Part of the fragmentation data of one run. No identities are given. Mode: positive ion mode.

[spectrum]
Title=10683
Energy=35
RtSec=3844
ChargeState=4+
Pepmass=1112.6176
ProductMz;Int.
592.1678;350
648.5365;1440
696.0745;627
705.0916;2886
706.0825;224
803.0643;231
859.5881;733
998.7812;231
1012.9576;1595
1050.5935;387
1295.9088;232
1363.7197;223
1364.3241;1481
1365.2076;456
1408.9193;792
1409.9146;310
1486.7588;243
1518.4016;2494
1519.0900;10000
1520.1002;1019
1575.4539;594
1632.0647;286

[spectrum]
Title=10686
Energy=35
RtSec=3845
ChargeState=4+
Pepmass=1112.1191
ProductMz;Int.
533.8948;524
535.5762;630
583.8215;551
648.5844;619
695.9651;464
696.6412;1092
704.8644;866
737.1903;398
759.5902;414
779.3275;338
853.4153;382
941.3953;396
952.7786;348
1012.5201;1053
1016.3706;955
1051.5056;352
1093.7297;2281
1364.0560;375
1408.9895;687
1518.4907;10000
1550.3953;423
1574.9518;1427

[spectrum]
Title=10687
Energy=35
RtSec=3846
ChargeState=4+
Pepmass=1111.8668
ProductMz;Int.
327.2709;5957
455.1914;3997
788.6390;5488
801.1034;4995
841.3182;1429
916.1326;3882
931.3822;1509
956.8788;7388
988.8821;2079
1065.3489;1512
1066.6731;4546
1067.9180;3503
1075.5653;5698
1084.7002;10000
1089.1804;1991
1093.6941;3103
1516.6090;6074

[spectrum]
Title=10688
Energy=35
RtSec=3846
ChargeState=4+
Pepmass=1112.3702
ProductMz;Int.
591.9623;383
625.9097;280
639.6326;194
648.3434;534
648.9843;360
695.8869;288
704.8840;3455
753.6273;238
860.0057;324
954.8168;196
1012.9080;2355
1050.5297;347
1069.7020;192
1182.5693;296
1223.4640;201
1363.8212;720
1364.5681;472
1408.8041;709
1413.8461;329
1518.6821;10000
1519.4742;1066
1575.0304;367

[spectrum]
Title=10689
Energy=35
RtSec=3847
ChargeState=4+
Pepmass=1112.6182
ProductMz;Int.
583.5695;181
592.0939;232
639.5274;285
648.6411;1450
696.3492;316
705.0967;1730
705.8632;385
859.8129;436
1013.0820;1638
1050.6577;250
1051.3396;177
1296.4576;184
1363.7568;552
1364.6390;1031
1365.5497;172
1408.8221;541
1409.7350;300
1413.7205;199
1518.4021;1832
1519.2095;10000
1520.6635;173
1575.6100;485

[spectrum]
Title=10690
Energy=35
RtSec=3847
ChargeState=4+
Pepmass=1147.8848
ProductMz;Int.
567.1335;3530
593.6172;1936
621.3833;2922
673.2839;3540
781.2432;10000
809.8737;2239
875.1785;5405
929.1686;4788
965.7373;3860
970.0396;6055
985.4518;3530
988.9816;4006
1019.4420;3855
1103.4946;5161
1117.6642;1225
1119.8523;6626
1129.8086;2145
1130.7271;3367

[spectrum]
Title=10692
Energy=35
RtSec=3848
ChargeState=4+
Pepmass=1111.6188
ProductMz;Int.
395.3111;2386
499.8988;4983
644.4253;3662
772.1533;10000
1068.0854;8667
1081.4829;5049
1093.6169;1981
1221.9554;2482

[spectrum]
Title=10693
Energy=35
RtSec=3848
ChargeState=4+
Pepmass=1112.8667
ProductMz;Int.
583.1290;317
591.8485;380
639.5961;635
648.3207;859
649.1123;1183
696.2036;550
704.8651;1836
705.7269;1538
859.8912;597
1012.7368;671
1013.3423;2554
1050.8645;300
1295.8379;245
1363.7175;278
1364.3881;689
1365.0472;934
1408.8855;770
1409.9248;635
1413.9714;308
1518.8030;4932
1519.5870;10000
1575.6555;609

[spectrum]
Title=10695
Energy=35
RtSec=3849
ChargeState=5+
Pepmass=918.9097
ProductMz;Int.
648.7919;4180
686.6356;7539
751.5855;3591
759.2302;3076
761.4307;2822
817.8478;4045
827.0117;4102
850.4415;3682
856.7979;4087
867.7365;7993
876.6824;5547
900.3336;4094
941.0107;5117
961.6314;6094
994.6202;3259
995.2966;5044
1055.2512;2954
1073.7148;3345
1102.8629;3193
1137.3931;8223
1334.6549;10000
1370.4420;3127

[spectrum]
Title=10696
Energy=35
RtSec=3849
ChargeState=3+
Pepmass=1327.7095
ProductMz;Int.
771.1423;842
1036.2535;923
1119.3379;806
1202.1664;873
1215.1550;684
1216.0576;699
1357.1807;1405
1370.1959;4756
1371.0299;5234
1406.2308;1790
1406.9967;820
1419.7435;2050
1420.4923;1982
1462.6783;4551
1463.4667;2717
1476.6854;10000
1604.4452;6079
1605.1143;2632
1617.7985;3120
1618.6921;8794
1692.2194;757
1749.5790;677

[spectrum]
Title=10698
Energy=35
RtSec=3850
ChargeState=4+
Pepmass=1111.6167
ProductMz;Int.
592.0583;320
592.6941;283
639.7167;768
648.6105;1942
660.7388;231
673.5952;260
696.1064;375
704.9393;2825
705.7065;1564
859.7545;906
1013.2053;2185
1013.9808;508
1051.0188;257
1364.4838;2140
1408.7931;671
1409.9633;967
1487.1962;238
1518.7760;7866
1519.5500;10000
1520.7540;246
1550.9940;212
1575.7556;843

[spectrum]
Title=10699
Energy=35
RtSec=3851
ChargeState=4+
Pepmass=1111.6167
ProductMz;Int.
731.8885;2947
785.8496;3296
787.9955;8608
817.4551;3586
919.5259;5220
922.1980;9541
937.6705;3738
951.7152;2391
965.0961;6426
982.3625;7583
1018.7867;9653
1027.8013;9155
1049.8231;6787
1093.1095;8589
1094.9086;10000
1145.6786;2102
1362.2811;6543

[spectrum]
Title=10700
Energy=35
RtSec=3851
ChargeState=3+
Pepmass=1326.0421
ProductMz;Int.
771.2688;1082
1036.6993;710
1119.2383;1154
1201.9415;655
1202.7246;739
1215.9755;1162
1266.4951;752
1356.6968;1060
1357.4358;891
1370.2087;3809
1370.9556;4128
1406.5826;3818
1419.2570;1046
1420.2396;2520
1462.6959;3970
1463.4886;3093
1476.7438;7861
1604.0189;970
1604.6642;7808
1605.5099;1188
1617.4235;1497
1618.5326;10000

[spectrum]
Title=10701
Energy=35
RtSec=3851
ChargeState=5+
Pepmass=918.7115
ProductMz;Int.
641.5024;2106
686.6036;3652
714.0632;2979
761.4973;4097
818.2394;4883
827.2097;4365
867.6260;4421
876.6404;2844
890.0595;4009
900.1008;2620
938.8939;2529
953.2547;1964
961.4412;7417
979.8059;2157
994.6707;3035
995.3325;2878
1017.5215;3997
1044.2458;3130
1137.4307;4160
1334.5228;10000
1335.4253;2253
1419.8339;2708

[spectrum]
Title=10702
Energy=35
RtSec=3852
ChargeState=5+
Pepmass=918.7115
ProductMz;Int.
686.4929;7842
742.8364;3367
761.4438;5713
770.6743;6123
817.9614;7007
827.0723;5259
856.9867;4175
867.5275;3774
868.3040;5264
876.7230;8062
939.2309;3223
961.6401;5596
979.7831;4302
994.8699;6445
1017.4703;3435
1044.3904;3545
1102.5210;3906
1137.1965;5493
1137.8184;9126
1138.6646;3840
1334.5643;10000
1335.3225;9292

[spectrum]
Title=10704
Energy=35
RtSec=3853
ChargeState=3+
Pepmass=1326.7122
ProductMz;Int.
725.3468;438
1026.4657;810
1127.7456;588
1139.5486;411
1215.0052;1030
1220.6709;737
1238.7429;1079
1239.6625;392
1369.6384;6367
1370.4100;1602
1419.1216;3335
1419.9810;720
1462.4130;684
1475.1473;363
1475.9344;7334
1568.9323;529
1603.9026;727
1617.3470;10000
1618.0602;2338
1619.0649;443
1691.2770;685
1748.8162;484

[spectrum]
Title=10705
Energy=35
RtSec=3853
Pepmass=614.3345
ProductMz;Int.
283.1802;1481
287.2974;2847
327.1141;1318
365.9120;884
434.5328;2107
449.1702;1432
449.9288;961
461.6777;1312
475.5438;891
480.5251;1597
535.6617;1761
553.7010;1399
554.4753;1102
561.7237;1129
567.3039;883
569.4075;1191
570.5410;1744
583.3520;1525
586.5413;1024
595.5657;10000
596.3789;4949
597.2667;1031

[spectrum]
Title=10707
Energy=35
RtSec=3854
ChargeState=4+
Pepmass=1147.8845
ProductMz;Int.
770.4194;864
771.0630;783
818.2679;534
820.2405;591
827.3356;1781
876.8293;2129
905.1256;551
926.3043;3411
927.1331;990
961.8346;3115
962.5250;2000
1334.7020;5283
1335.5499;10000
1370.2362;2190
1371.0386;3323
1420.2404;4800
1421.0385;1866
1469.3024;1034
1469.9363;1434
1470.6171;891
1526.5131;1804
1610.7714;579

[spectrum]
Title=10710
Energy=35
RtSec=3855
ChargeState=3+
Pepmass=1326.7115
ProductMz;Int.
1008.4756;857
1026.5565;703
1121.5697;547
1214.9215;1311
1220.6450;1016
1238.5233;1163
1239.6104;732
1369.6190;6968
1370.4529;2031
1405.8563;457
1419.2289;3643
1462.2627;701
1475.6962;7148
1476.4186;2365
1524.9758;471
1525.7062;507
1569.2084;659
1604.0463;655
1617.2419;10000
1618.0377;3640
1690.5277;543
1691.4272;862

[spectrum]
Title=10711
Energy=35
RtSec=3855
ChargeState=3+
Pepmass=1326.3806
ProductMz;Int.
725.4198;341
743.2867;322
990.5186;391
1008.3518;444
1026.4602;776
1121.3590;439
1127.5673;465
1139.6133;372
1202.7188;359
1214.7965;1215
1215.4504;372
1220.5652;898
1238.7080;433
1369.5972;6597
1419.0612;3582
1475.3031;4290
1475.9094;3179
1568.7157;693
1617.1464;10000
1618.3766;576
1690.5824;416
1691.2957;315

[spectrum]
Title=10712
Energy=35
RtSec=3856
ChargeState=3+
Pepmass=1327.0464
ProductMz;Int.
1008.4681;966
1009.4269;687
1026.4635;1057
1080.4408;773
1214.7261;1075
1215.4976;1213
1220.5236;975
1238.7018;1208
1239.7913;773
1369.7008;6650
1370.3455;5767
1405.9403;1069
1419.6053;5928
1420.4579;804
1462.3859;1680
1475.7468;7192
1476.5024;7441
1604.1790;2460
1617.3676;9463
1618.1864;10000
1691.3854;1160
1748.7747;1060

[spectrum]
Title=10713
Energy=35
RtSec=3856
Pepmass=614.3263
ProductMz;Int.
324.2977;2443
407.2112;1475
409.2402;2179
452.2833;1903
519.2156;2759
540.3558;2117
553.2098;3540
554.9960;2671
556.5615;3936
568.3328;1980
569.6739;4546
570.6799;3633
581.3278;1881
585.5132;2181
586.4711;2175
595.3623;8921
596.5851;10000
597.3481;6978
601.7438;5269
604.6935;3889
605.5091;2115
606.8259;1707

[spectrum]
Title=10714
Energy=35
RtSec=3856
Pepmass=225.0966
ProductMz;Int.
97.0425;222
110.9434;275
123.0791;224
124.9948;220
147.1469;511
151.0000;342
155.0734;354
162.8919;384
164.9417;492
167.0796;284
168.9754;388
177.0916;240
179.0232;272
180.8103;542
182.8727;1263
183.9375;2820
189.0977;2603
194.9817;247
197.1085;695
207.0647;10000
209.1011;1638
212.9224;354

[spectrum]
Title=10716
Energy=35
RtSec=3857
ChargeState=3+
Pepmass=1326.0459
ProductMz;Int.
596.2197;496
758.4184;617
990.1962;510
1006.7969;480
1008.3948;1615
1026.5488;456
1129.7495;558
1139.5708;853
1186.5752;475
1214.6558;672
1220.6787;920
1238.6943;1616
1369.2715;7314
1418.9138;4795
1475.4150;10000
1476.8270;409
1524.8818;597
1568.5319;897
1616.9608;9995
1618.0212;1002
1690.3461;1453
1748.0348;604

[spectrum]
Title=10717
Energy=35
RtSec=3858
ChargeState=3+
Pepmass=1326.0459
ProductMz;Int.
707.3759;366
743.3414;310
990.4556;462
1008.4578;714
1009.5364;334
1026.3593;584
1080.1259;701
1121.5593;509
1127.5104;635
1214.6982;1041
1220.4966;664
1238.5786;796
1248.8381;368
1369.4365;5020
1370.0891;2430
1419.1241;4167
1475.6343;8101
1476.6161;316
1568.5427;322
1617.2295;10000
1690.7928;1131
1748.3763;581

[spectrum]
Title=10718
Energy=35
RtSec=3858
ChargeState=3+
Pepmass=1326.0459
ProductMz;Int.
1026.4565;748
1127.9043;1639
1215.0647;1278
1220.5803;964
1221.5580;726
1238.5842;1006
1239.7446;1030
1356.3519;839
1369.7292;7217
1370.5142;6616
1405.9740;1112
1418.8602;974
1419.4647;3450
1420.1642;1710
1462.6051;2482
1475.7089;6519
1476.3450;7354
1476.9740;1214
1604.1592;3552
1617.3260;8003
1618.1534;10000
1691.8107;1412

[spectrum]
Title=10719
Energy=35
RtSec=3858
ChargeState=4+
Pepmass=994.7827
ProductMz;Int.
774.2858;486
774.8862;972
803.0176;434
859.4373;1829
860.1697;706
900.5924;818
909.1378;5928
913.5894;5376
946.1826;701
976.3409;505
977.6216;499
1080.3218;10000
1129.8472;5405
1139.3091;633
1186.3630;1054
1202.6108;595
1214.9615;4575
1220.7560;450
1238.7258;1270
1239.7141;687
1369.2777;458
1370.0929;1356

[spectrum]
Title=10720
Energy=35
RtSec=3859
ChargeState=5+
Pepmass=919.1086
ProductMz;Int.
578.9637;3098
686.8367;9766
705.0332;5767
751.3904;4434
761.6221;3220
770.6083;4268
827.0679;9492
856.7122;3232
867.5964;4985
876.6195;7285
889.9675;7871
890.6974;2920
938.1052;3762
953.1837;2947
961.6526;10000
994.7439;5825
1044.5211;4299
1137.3712;7603
1138.2400;4385
1334.5032;9941
1335.2151;4985
1419.9467;4500

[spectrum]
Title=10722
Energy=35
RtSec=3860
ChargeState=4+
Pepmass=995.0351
ProductMz;Int.
552.3600;529
743.2359;692
774.6683;578
803.0591;1166
803.7009;731
859.5784;3079
907.8684;606
908.9583;3171
909.6633;1290
913.4135;5537
946.5354;880
1008.6498;608
1080.4144;10000
1081.2686;724
1129.8888;9023
1186.2800;3596
1214.7826;3625
1215.5198;1891
1220.5085;1174
1238.7115;1693
1244.7864;580
1369.6133;1935

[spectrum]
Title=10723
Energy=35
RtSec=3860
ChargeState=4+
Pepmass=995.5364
ProductMz;Int.
620.0955;527
724.8717;525
743.2299;455
774.5889;2069
803.0609;921
859.3962;2224
860.2014;1437
909.3394;5679
913.6962;3149
973.3854;517
1026.4529;457
1080.5089;10000
1081.3795;1700
1129.4197;716
1130.2181;5767
1139.5321;647
1186.7412;1858
1214.9761;5801
1215.8048;1030
1238.5947;1227
1369.2313;616
1369.8745;1719

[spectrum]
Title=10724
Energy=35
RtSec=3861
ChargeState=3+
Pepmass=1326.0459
ProductMz;Int.
725.2635;454
990.2773;762
1008.5304;456
1026.4503;857
1080.2529;698
1127.3489;873
1139.5868;603
1202.6373;405
1210.2490;360
1214.7483;2224
1220.5179;723
1221.5808;560
1238.4995;1292
1369.3292;9224
1418.8335;3796
1475.3727;8584
1524.8214;377
1568.5045;705
1616.9366;10000
1617.7926;766
1690.9957;428
1748.1600;922

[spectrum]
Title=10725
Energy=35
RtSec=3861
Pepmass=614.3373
ProductMz;Int.
273.1019;1824
347.2829;2181
445.7367;2590
491.4956;2142
524.5327;1572
530.5562;1840
537.3781;2227
541.2518;2166
547.7102;2163
551.5450;2930
553.5071;1595
555.4031;1749
556.3725;2284
567.2647;2627
569.4345;4287
570.3828;2238
591.9127;2722
595.5444;7305
596.3457;10000
598.6932;2462
599.4123;2064
600.4711;3423

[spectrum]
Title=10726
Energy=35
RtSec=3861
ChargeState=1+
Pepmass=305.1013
ProductMz;Int.
202.9785;10000
287.1532;233

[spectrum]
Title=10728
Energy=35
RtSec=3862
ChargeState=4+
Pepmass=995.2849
ProductMz;Int.
725.1705;552
774.4397;663
775.0413;460
803.0580;634
859.5837;2732
909.1425;6157
913.3370;3008
914.0809;877
1080.3517;10000
1081.2610;1622
1129.6277;1782
1130.3284;3162
1139.5837;705
1140.5007;417
1186.4860;2340
1214.9661;5083
1215.9783;523
1220.6858;839
1238.5886;1863
1239.7893;497
1369.5945;1469
1370.5619;690

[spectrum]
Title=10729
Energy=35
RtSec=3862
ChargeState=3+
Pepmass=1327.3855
ProductMz;Int.
1008.5007;684
1128.3815;767
1215.8943;1075
1238.6648;843
1239.6982;669
1356.7507;1299
1369.7026;2954
1370.4893;5654
1405.9327;677
1406.6232;1091
1419.5597;3350
1420.4846;1437
1462.2338;825
1462.9266;2976
1475.7448;2485
1476.4148;4690
1477.0778;2942
1569.8541;707
1604.3633;5103
1617.3088;1915
1618.2316;10000
1691.8046;835

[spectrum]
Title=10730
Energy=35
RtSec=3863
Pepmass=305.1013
ProductMz;Int.
203.0350;10000
287.2534;248

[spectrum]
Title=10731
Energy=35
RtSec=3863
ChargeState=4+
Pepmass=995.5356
ProductMz;Int.
620.2571;739
743.2571;385
774.3531;732
775.0901;1030
803.1030;1410
859.8070;3096
908.9120;2576
909.5597;4524
913.5684;3892
975.6802;517
1007.9060;434
1078.8610;548
1080.4583;10000
1081.2297;2045
1129.9243;5283
1130.7737;1759
1186.6667;1476
1214.6334;1666
1215.3744;5752
1238.6365;1466
1239.5840;613
1369.6707;2666

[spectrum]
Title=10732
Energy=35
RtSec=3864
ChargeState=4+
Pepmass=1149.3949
ProductMz;Int.
770.4455;722
771.2668;930
826.9470;707
827.6315;1981
876.5311;1178
877.1599;2283
926.4500;3335
927.3054;1237
938.6282;674
961.8423;4053
962.7665;1672
1334.9540;10000
1335.9614;3770
1370.0726;1190
1370.7621;4587
1371.4806;1735
1419.7457;2283
1420.6078;4260
1469.2131;1370
1469.9171;2347
1525.8361;576
1526.5886;2042

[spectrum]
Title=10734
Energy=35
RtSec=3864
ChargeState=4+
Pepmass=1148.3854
ProductMz;Int.
609.4250;670
622.6896;788
770.6014;687
813.0740;613
817.9760;784
827.1097;2245
876.6351;1628
905.0022;594
925.9974;3044
942.6161;664
944.3668;635
961.5767;3711
962.6047;662
973.3508;632
1282.1555;592
1334.3582;10000
1369.9729;6465
1419.3798;1990
1469.0485;4956
1525.6392;1935
1609.5481;616
1673.5906;1010

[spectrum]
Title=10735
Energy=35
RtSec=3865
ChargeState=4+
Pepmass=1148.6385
ProductMz;Int.
761.5125;399
770.5562;520
818.1770;463
827.0837;2068
869.3539;399
876.5474;1737
877.2388;626
912.1580;515
926.2286;2854
938.3370;454
961.6625;4031
962.5800;353
1334.6132;10000
1335.4545;781
1370.0569;3489
1419.7037;3047
1420.6249;522
1469.1691;1959
1470.0156;365
1525.8024;1270
1582.1721;557
1609.8741;421

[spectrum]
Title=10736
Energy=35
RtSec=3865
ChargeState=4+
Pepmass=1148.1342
ProductMz;Int.
497.3785;784
619.3177;1210
706.1290;2244
747.5192;1099
819.9308;10000
965.7047;1680
967.7267;1689
985.1851;3267
987.1091;5654
1001.8872;988
1013.8613;4958
1019.5282;4001
1078.0654;900
1093.2877;1498
1111.6006;1536
1112.6030;2493
1120.0461;4805
1124.5250;6260
1125.1515;2507
1129.5375;1398
1168.8489;1100
1419.8722;2084

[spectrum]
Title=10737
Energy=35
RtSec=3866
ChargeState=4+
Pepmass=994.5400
ProductMz;Int.
744.5419;572
774.5369;2512
803.1840;1870
843.3969;634
859.6943;3767
909.0660;6201
913.5930;7720
946.7875;632
976.6689;636
1078.4276;1218
1080.3572;10000
1081.3140;1014
1129.8639;8179
1130.8762;563
1186.3995;2517
1187.2036;824
1214.8787;8423
1215.7726;965
1220.4932;925
1238.5780;2123
1239.8657;1093
1369.5531;2239

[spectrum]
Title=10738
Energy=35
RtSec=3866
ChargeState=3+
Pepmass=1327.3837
ProductMz;Int.
1036.3864;747
1128.0081;1110
1202.1765;1042
1215.9691;917
1220.6294;667
1238.8029;1118
1356.6479;1453
1369.7847;3289
1370.5469;6099
1371.4727;699
1406.1583;1414
1419.3591;1718
1420.2867;2922
1462.3698;1411
1462.9908;2900
1476.4155;9380
1603.8104;776
1604.4111;3335
1605.1630;1032
1617.3909;2457
1618.2987;10000
1691.6869;1102

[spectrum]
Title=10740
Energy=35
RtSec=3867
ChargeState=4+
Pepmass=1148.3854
ProductMz;Int.
629.2999;1057
735.2154;899
742.6895;960
770.2325;2197
813.1680;843
820.7236;1646
827.1173;4319
848.6532;1318
876.8501;1910
926.0304;1759
938.2140;878
961.4440;5444
985.5192;887
1102.5115;1169
1129.0529;1405
1193.6995;930
1334.2760;10000
1369.9945;3652
1419.5120;4675
1468.9478;3750
1469.5743;1151
1525.5442;2175

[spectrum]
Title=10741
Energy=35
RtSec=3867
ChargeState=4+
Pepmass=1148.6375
ProductMz;Int.
686.6419;439
714.0514;449
756.2694;433
770.6086;1174
820.2285;745
827.0768;1521
868.3041;742
869.5879;530
876.5234;1896
877.1843;743
905.3412;876
911.8998;906
926.2587;2534
938.4434;355
961.8658;3191
1250.6542;345
1334.6134;10000
1370.0883;4451
1419.7028;3831
1468.8031;859
1469.4121;2301
1525.4283;1388

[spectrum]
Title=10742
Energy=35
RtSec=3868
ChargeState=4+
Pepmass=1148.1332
ProductMz;Int.
556.4041;4246
696.7802;10000
767.4653;5518
854.5186;5723
856.6440;3435
884.5634;2426
909.1365;4412
949.8281;3127
985.5552;2156
989.5032;4771
1065.6243;8140
1103.3425;2605
1104.2826;7363
1111.8389;2798
1115.2816;6191
1119.9576;2120
1129.2802;3533
1130.0913;2913
1168.7771;4031
1370.9525;6636
1419.5479;5117
1555.1909;3323

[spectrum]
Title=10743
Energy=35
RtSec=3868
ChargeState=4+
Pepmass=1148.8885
ProductMz;Int.
622.8018;361
770.7051;676
812.8748;362
817.9261;404
827.2747;1844
876.6959;2151
912.2367;379
926.0392;1460
926.8744;927
961.8367;3477
962.6985;597
1334.8007;10000
1335.9767;306
1370.2170;3523
1371.6602;320
1419.7402;2812
1420.5708;1688
1439.8386;326
1469.2423;1909
1469.9902;559
1526.1161;858
1582.4056;369

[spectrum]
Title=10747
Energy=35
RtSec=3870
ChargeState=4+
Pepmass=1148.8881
ProductMz;Int.
686.4137;351
714.0333;512
770.6934;1398
827.1665;885
855.8523;373
870.1534;348
876.4685;1176
877.1261;473
905.0695;704
912.2838;710
926.2880;2498
938.4559;522
952.7111;396
961.8593;3557
1334.9528;10000
1370.3976;4114
1419.6219;2494
1420.4423;1635
1469.2345;1820
1469.9381;642
1525.8722;983
1610.4518;410

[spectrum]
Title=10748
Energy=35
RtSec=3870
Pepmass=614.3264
ProductMz;Int.
376.3854;827
411.2789;1290
422.2780;1378
431.9968;1890
449.1042;958
457.1188;985
472.4329;997
498.2499;679
520.3111;915
523.2940;707
527.8849;739
551.2979;1328
552.9307;801
554.3076;1393
556.0908;966
565.6245;722
567.9485;2554
569.5164;3167
570.5324;1305
573.0855;886
595.6237;10000
596.4774;3853

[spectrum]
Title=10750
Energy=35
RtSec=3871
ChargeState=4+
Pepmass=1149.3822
ProductMz;Int.
770.7153;1343
827.7799;1519
869.8506;1057
876.6693;2581
877.5664;1481
905.3578;1475
906.2371;964
912.6345;849
926.4783;3010
927.3452;1642
961.9131;6953
962.6675;2155
1334.2922;2284
1335.0021;10000
1335.7585;8306
1370.6350;5449
1371.5343;2251
1420.1387;4492
1420.9554;2126
1469.4305;2030
1470.2535;1477
1526.7545;2399

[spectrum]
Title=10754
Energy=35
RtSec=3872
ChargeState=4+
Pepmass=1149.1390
ProductMz;Int.
770.3207;1403
771.0674;1824
827.1855;3381
828.0420;903
869.9629;1113
876.5459;2166
877.2040;2205
926.2877;4033
927.1681;1348
961.4570;1527
962.1775;5244
1334.2703;2512
1334.8749;10000
1335.5712;8164
1370.2784;4304
1370.9325;2849
1371.5649;960
1419.7277;3074
1420.4856;5703
1469.3416;1426
1470.0656;3728
1526.0366;2913

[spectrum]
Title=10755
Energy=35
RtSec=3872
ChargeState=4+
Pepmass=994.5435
ProductMz;Int.
514.4870;1281
736.6494;974
774.6023;4766
845.3154;1511
859.4692;1523
907.7266;3665
908.9696;7944
910.4215;1273
913.2572;4517
935.8781;2551
958.2251;1495
968.6390;1437
976.6687;7354
1069.3853;1344
1080.2073;7559
1129.7029;10000
1214.8264;7627
1220.5813;1967
1226.5341;964
1227.1956;1027
1238.4692;2096
1369.3678;2054

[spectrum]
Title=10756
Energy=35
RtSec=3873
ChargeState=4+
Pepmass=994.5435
ProductMz;Int.
774.4170;2764
803.4543;1613
859.7476;2231
860.5934;1166
909.3802;6680
910.2928;1356
913.7241;3318
975.2767;2018
976.9196;709
1069.7455;896
1080.5186;10000
1081.2943;2932
1130.1082;5308
1130.7578;2194
1186.6372;2017
1187.5166;1641
1215.0216;5020
1215.7612;2817
1221.7426;735
1238.6233;722
1239.6227;1790
1369.9240;1940

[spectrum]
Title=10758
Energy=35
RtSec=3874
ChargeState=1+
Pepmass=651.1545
ProductMz;Int.
271.0982;10000
313.1136;152
403.2922;205
433.1425;521
475.2348;320
501.2704;117
519.2277;6411
565.1443;598
607.3017;158
632.4161;189
633.3989;217

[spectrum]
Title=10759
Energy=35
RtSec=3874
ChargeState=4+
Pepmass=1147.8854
ProductMz;Int.
762.1295;1016
770.9590;2020
819.6409;908
826.9895;964
827.7806;1599
876.8157;4822
905.1226;1445
912.1864;1028
926.2310;3044
927.1006;999
938.7203;1021
961.7949;5996
962.7366;1488
1334.7352;10000
1335.4868;9380
1370.5836;5923
1419.9121;4312
1420.5734;2949
1469.3781;2256
1470.1820;1967
1525.6136;1196
1526.6516;1133

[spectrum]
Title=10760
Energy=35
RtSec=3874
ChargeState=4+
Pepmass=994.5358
ProductMz;Int.
466.3713;2227
570.3535;3223
725.7827;2493
774.3591;5215
803.1272;2050
859.5098;10000
908.5612;4053
913.4015;9614
948.5996;2155
968.7194;5215
976.6079;3467
1049.3104;2786
1080.2344;4607
1121.6469;2397
1129.7334;9209
1186.2458;6035
1214.5630;8916
1238.4062;2321
1239.3826;1899
1264.4871;2258
1369.1837;6182
1419.0114;3555

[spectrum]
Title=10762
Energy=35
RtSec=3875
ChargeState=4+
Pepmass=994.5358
ProductMz;Int.
619.3647;5835
697.0365;2734
698.4811;2773
708.5573;5674
814.2490;2922
862.1793;3833
885.0316;2734
892.0592;3086
913.8326;10000
934.9304;4077
936.3038;5669
945.4487;3738
947.7557;6055
950.4297;6162
953.6379;2732
964.5034;2927
976.4879;9624
1052.8113;4343
1139.3931;5474
1214.9216;3162
1373.1575;3162
1527.1796;2683

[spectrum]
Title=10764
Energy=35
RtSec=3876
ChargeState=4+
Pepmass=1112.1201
ProductMz;Int.
591.9132;583
639.3851;670
648.4625;446
691.0688;414
704.8630;3774
859.7214;396
909.6885;307
1012.6616;679
1069.6943;456
1088.1536;667
1093.3864;717
1094.6389;357
1152.9791;376
1223.2826;737
1316.3956;335
1364.0201;889
1377.1401;728
1408.7352;1031
1518.5402;10000
1575.0005;681
1592.6886;431
1941.3700;322

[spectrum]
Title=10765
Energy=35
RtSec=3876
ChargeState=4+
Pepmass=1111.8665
ProductMz;Int.
329.4814;1298
365.2712;2727
397.0992;509
547.3505;1299
651.1448;4592
682.7429;1002
763.5153;3027
823.3314;1300
835.4686;1704
855.4342;796
869.9193;5259
937.3975;1786
948.7192;4863
982.5264;1719
998.9412;6035
1003.8975;2258
1060.7139;10000
1068.7522;2664
1092.7538;7866
1094.3375;1371

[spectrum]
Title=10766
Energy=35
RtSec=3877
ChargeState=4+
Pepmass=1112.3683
ProductMz;Int.
477.3148;211
582.9878;590
591.8961;527
639.9240;518
648.4414;1289
696.0361;352
705.0699;2228
737.1611;426
859.5284;443
907.1643;302
1012.9041;1666
1050.6562;887
1067.5344;279
1178.8032;211
1295.9935;336
1364.1882;1725
1408.9274;1082
1410.1595;413
1518.7662;10000
1519.8629;319
1574.8365;224
1575.5651;405

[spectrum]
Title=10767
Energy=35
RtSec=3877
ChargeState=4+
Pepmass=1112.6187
ProductMz;Int.
582.8727;337
591.8090;593
625.6254;367
639.5783;393
648.4025;1281
649.6732;461
696.3970;574
705.1948;2690
705.9320;473
737.1174;507
810.2576;334
1012.5481;506
1013.1997;1813
1295.8438;357
1296.9469;322
1364.4271;1472
1408.8810;648
1409.9872;423
1486.7921;356
1518.8055;10000
1519.6814;6196
1575.2074;630

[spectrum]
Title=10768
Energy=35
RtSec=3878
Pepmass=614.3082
ProductMz;Int.
271.2294;3174
289.1600;1447
304.9612;1813
310.1778;1777
425.4911;2317
449.7186;1714
479.5764;1608
516.2755;1516
534.3083;2725
550.3220;1765
552.1346;2491
554.3203;2244
558.8514;1630
560.1967;1444
569.4001;5854
570.2388;2161
582.1193;2052
585.5319;3245
589.7707;2169
595.3989;8857
596.4428;10000
605.3379;3667

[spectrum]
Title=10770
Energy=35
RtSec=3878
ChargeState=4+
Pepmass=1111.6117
ProductMz;Int.
526.5280;309
560.0228;647
591.8891;832
613.4725;307
648.2661;411
704.8601;4326
822.4486;326
845.9410;637
859.7172;1519
977.6224;270
1012.5508;1859
1013.4391;309
1050.5203;1296
1051.3475;302
1075.8241;276
1093.6011;1030
1364.0626;2056
1408.7944;799
1486.3400;303
1518.4877;10000
1519.1597;926
1574.9343;380

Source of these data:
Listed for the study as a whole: Petroselinum crispum, blank sample
Mass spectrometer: LTQ-FT (Thermo Fisher Scientific)
This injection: cultivar: Paramount; treatment: cultivation shelf grown; organism: Petroselinum crispum; tissue: shoot
Data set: LC-MS analysis of parsley
